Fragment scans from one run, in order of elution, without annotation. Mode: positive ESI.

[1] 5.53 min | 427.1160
114.092 ... 30%;
157.049 ... 7%;
187.063 ... 9%;
217.070 ... 31%;
247.080 ... 67%;
277.089 ... 96%;
278.098 ... 7%;
307.100 ... 94%;
337.111 ... 100%;
338.112 ... 8%;
367.122 ... 82%;
368.129 ... 10%;
397.132 ... 59%;
398.137 ... 10%

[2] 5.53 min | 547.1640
517.175 ... 100%;
524.272 ... 100%

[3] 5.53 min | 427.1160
114.091 ... 19%;
187.060 ... 10%;
210.152 ... 4%;
217.069 ... 25%;
247.082 ... 68%;
277.090 ... 100%;
278.099 ... 5%;
307.101 ... 96%;
308.109 ... 9%;
337.111 ... 85%;
367.122 ... 71%;
368.125 ... 8%;
397.133 ... 45%;
398.137 ... 7%

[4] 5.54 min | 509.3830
114.092 ... 5%;
213.198 ... 8%;
309.260 ... 3%;
378.311 ... 8%;
379.316 ... 5%;
396.326 ... 4%;
491.396 ... 100%;
492.398 ... 28%

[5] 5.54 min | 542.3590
114.093 ... 37%;
210.149 ... 100%;
227.178 ... 20%;
228.160 ... 61%;
265.229 ... 15%;
266.214 ... 54%;
392.290 ... 30%;
393.275 ... 91%;
397.309 ... 60%;
411.287 ... 72%;
412.290 ... 15%;
414.334 ... 14%;
524.370 ... 98%;
525.372 ... 25%

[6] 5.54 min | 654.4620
210.151 ... 13%;
336.231 ... 10%;
337.213 ... 8%;
354.229 ... 10%;
354.244 ... 11%;
411.289 ... 26%;
453.349 ... 12%;
454.337 ... 8%;
510.389 ... 9%;
527.417 ... 14%;
636.470 ... 86%;
637.457 ... 100%;
637.493 ... 7%;
638.462 ... 20%

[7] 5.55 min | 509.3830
114.093 ... 5%;
196.168 ... 4%;
213.197 ... 7%;
378.314 ... 13%;
491.396 ... 100%;
492.400 ... 34%

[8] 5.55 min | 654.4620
210.152 ... 22%;
227.175 ... 7%;
284.223 ... 7%;
336.233 ... 8%;
337.215 ... 12%;
354.240 ... 22%;
411.290 ... 22%;
454.335 ... 7%;
510.398 ... 17%;
527.416 ... 9%;
636.471 ... 100%;
637.457 ... 85%;
637.481 ... 26%;
638.453 ... 18%

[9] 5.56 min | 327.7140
100.112 ... 57%;
111.046 ... 15%;
114.093 ... 45%;
138.128 ... 22%;
141.116 ... 62%;
166.125 ... 13%;
169.147 ... 17%;
182.156 ... 28%;
209.164 ... 34%;
210.150 ... 57%;
211.152 ... 15%;
226.193 ... 18%;
229.108 ... 100%;
265.230 ... 14%

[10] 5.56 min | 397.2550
100.112 ... 35%;
103.081 ... 12%;
112.108 ... 14%;
112.117 ... 13%;
114.055 ... 8%;
114.093 ... 100%;
142.123 ... 11%;
159.148 ... 17%;
196.136 ... 12%;
196.169 ... 20%;
209.166 ... 16%;
210.146 ... 9%;
213.206 ... 9%;
247.077 ... 9%

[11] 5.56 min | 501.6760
103.043 ... 24%;
114.093 ... 100%;
162.134 ... 31%;
210.152 ... 65%;
212.170 ... 19%;
213.195 ... 21%;
227.178 ... 30%;
228.158 ... 28%;
268.214 ... 53%;
323.233 ... 19%;
326.288 ... 26%;
333.271 ... 19%;
389.811 ... 23%;
446.349 ... 30%

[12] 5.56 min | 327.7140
100.114 ... 51%;
114.092 ... 27%;
138.129 ... 13%;
141.113 ... 22%;
141.123 ... 10%;
169.146 ... 10%;
182.155 ... 32%;
199.184 ... 14%;
209.158 ... 10%;
209.166 ... 32%;
210.149 ... 21%;
210.175 ... 12%;
213.177 ... 10%;
229.106 ... 100%

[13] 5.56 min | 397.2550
100.082 ... 14%;
100.110 ... 12%;
100.116 ... 12%;
103.077 ... 25%;
111.044 ... 12%;
112.113 ... 18%;
114.092 ... 100%;
128.074 ... 10%;
142.126 ... 17%;
182.155 ... 10%;
196.169 ... 12%;
210.156 ... 11%;
213.160 ... 11%;
255.213 ... 13%

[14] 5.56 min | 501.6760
100.117 ... 26%;
114.092 ... 100%;
196.169 ... 36%;
210.148 ... 86%;
212.176 ... 39%;
220.184 ... 28%;
227.175 ... 27%;
241.161 ... 26%;
268.214 ... 53%;
268.717 ... 24%;
323.236 ... 26%;
324.761 ... 43%;
326.280 ... 32%;
340.264 ... 28%

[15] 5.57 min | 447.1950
114.093 ... 100%;
196.172 ... 17%;
210.157 ... 13%;
228.162 ... 16%;
259.110 ... 15%;
265.107 ... 14%;
276.731 ... 15%;
285.077 ... 68%;
289.164 ... 19%;
343.314 ... 12%;
347.173 ... 22%;
361.184 ... 79%;
375.198 ... 15%;
389.184 ... 13%

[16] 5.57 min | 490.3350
112.116 ... 25%;
114.089 ... 100%;
114.097 ... 71%;
196.137 ... 22%;
209.165 ... 40%;
210.149 ... 79%;
227.179 ... 37%;
228.157 ... 24%;
266.211 ... 24%;
268.214 ... 29%;
268.229 ... 45%;
333.271 ... 35%;
340.263 ... 22%;
378.315 ... 28%

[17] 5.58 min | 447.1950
112.114 ... 12%;
114.093 ... 100%;
210.153 ... 15%;
220.194 ... 11%;
228.159 ... 11%;
241.196 ... 11%;
265.110 ... 13%;
266.218 ... 13%;
285.080 ... 53%;
289.166 ... 21%;
347.164 ... 22%;
347.179 ... 16%;
361.180 ... 24%;
361.192 ... 26%

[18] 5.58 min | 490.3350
100.077 ... 20%;
114.092 ... 100%;
184.139 ... 19%;
196.172 ... 23%;
210.149 ... 59%;
227.176 ... 17%;
228.162 ... 18%;
266.215 ... 24%;
268.717 ... 18%;
326.286 ... 25%;
378.313 ... 29%;
419.228 ... 26%;
436.326 ... 17%;
490.331 ... 18%

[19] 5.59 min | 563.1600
503.162 ... 75%;
533.167 ... 100%

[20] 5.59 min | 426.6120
100.111 ... 15%;
114.092 ... 100%;
114.101 ... 13%;
148.122 ... 9%;
182.156 ... 12%;
196.170 ... 13%;
209.164 ... 13%;
210.150 ... 57%;
213.199 ... 28%;
226.190 ... 10%;
228.163 ... 17%;
322.249 ... 10%;
326.285 ... 12%;
337.116 ... 9%

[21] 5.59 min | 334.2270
88.113 ... 18%;
100.113 ... 43%;
114.089 ... 100%;
114.096 ... 100%;
141.112 ... 19%;
170.158 ... 25%;
182.157 ... 29%;
184.170 ... 37%;
198.151 ... 19%;
209.164 ... 22%;
210.151 ... 31%;
213.195 ... 24%;
252.176 ... 32%;
326.278 ... 16%

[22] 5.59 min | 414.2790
59.054 ... 33%;
101.061 ... 20%;
103.077 ... 100%;
112.113 ... 27%;
112.121 ... 11%;
114.093 ... 59%;
117.091 ... 27%;
117.098 ... 26%;
147.107 ... 13%;
161.120 ... 24%;
205.149 ... 15%;
210.148 ... 12%;
403.237 ... 14%;
414.279 ... 56%

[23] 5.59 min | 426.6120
86.063 ... 11%;
100.076 ... 16%;
100.116 ... 17%;
114.092 ... 100%;
117.055 ... 12%;
148.124 ... 13%;
182.157 ... 11%;
196.172 ... 13%;
209.165 ... 21%;
210.148 ... 41%;
213.197 ... 29%;
226.195 ... 11%;
322.248 ... 11%;
326.290 ... 11%

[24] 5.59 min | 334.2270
100.113 ... 35%;
114.092 ... 100%;
141.115 ... 23%;
151.089 ... 8%;
155.130 ... 7%;
170.154 ... 11%;
182.157 ... 37%;
184.172 ... 12%;
196.169 ... 8%;
199.182 ... 10%;
209.167 ... 18%;
210.152 ... 17%;
213.198 ... 15%;
253.191 ... 8%

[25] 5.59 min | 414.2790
59.054 ... 40%;
89.062 ... 44%;
101.062 ... 14%;
103.077 ... 100%;
112.117 ... 23%;
114.090 ... 22%;
114.099 ... 11%;
115.080 ... 12%;
117.088 ... 15%;
117.094 ... 16%;
147.101 ... 26%;
161.118 ... 19%;
332.209 ... 11%;
397.279 ... 12%

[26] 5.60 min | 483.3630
100.112 ... 15%;
114.090 ... 5%;
166.124 ... 18%;
265.227 ... 39%;
266.212 ... 93%;
267.215 ... 10%;
282.255 ... 14%;
283.238 ... 100%;
284.226 ... 47%;
300.265 ... 37%;
301.272 ... 5%;
448.351 ... 16%;
466.365 ... 36%;
467.366 ... 9%

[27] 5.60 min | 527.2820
89.059 ... 49%;
111.047 ... 21%;
114.093 ... 100%;
131.074 ... 26%;
133.087 ... 77%;
144.078 ... 30%;
177.112 ... 44%;
210.154 ... 26%;
227.172 ... 22%;
228.158 ... 24%;
309.270 ... 21%;
428.207 ... 19%;
481.088 ... 19%;
527.276 ... 48%

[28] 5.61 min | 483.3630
100.113 ... 14%;
166.123 ... 13%;
265.228 ... 39%;
266.213 ... 100%;
267.216 ... 12%;
282.256 ... 11%;
283.238 ... 94%;
284.226 ... 46%;
300.266 ... 35%;
448.352 ... 15%;
449.358 ... 4%;
465.382 ... 4%;
466.364 ... 35%;
467.367 ... 8%

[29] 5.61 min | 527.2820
89.060 ... 62%;
114.094 ... 70%;
133.085 ... 100%;
144.082 ... 48%;
166.090 ... 71%;
177.110 ... 64%;
177.143 ... 37%;
212.184 ... 39%;
268.212 ... 39%;
309.227 ... 45%;
361.803 ... 50%;
380.304 ... 40%;
491.407 ... 47%;
507.230 ... 46%

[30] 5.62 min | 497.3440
100.114 ... 9%;
114.092 ... 100%;
209.165 ... 10%;
210.145 ... 9%;
210.155 ... 15%;
220.183 ... 8%;
228.156 ... 12%;
228.165 ... 28%;
268.213 ... 47%;
268.718 ... 18%;
276.730 ... 18%;
324.757 ... 21%;
333.269 ... 14%;
341.244 ... 18%

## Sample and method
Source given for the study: cover crops
Preparation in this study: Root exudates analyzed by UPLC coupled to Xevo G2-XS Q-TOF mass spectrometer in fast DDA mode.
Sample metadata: material: root exudate
Data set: CoverCrop RootExudates LCMS/MS DDA
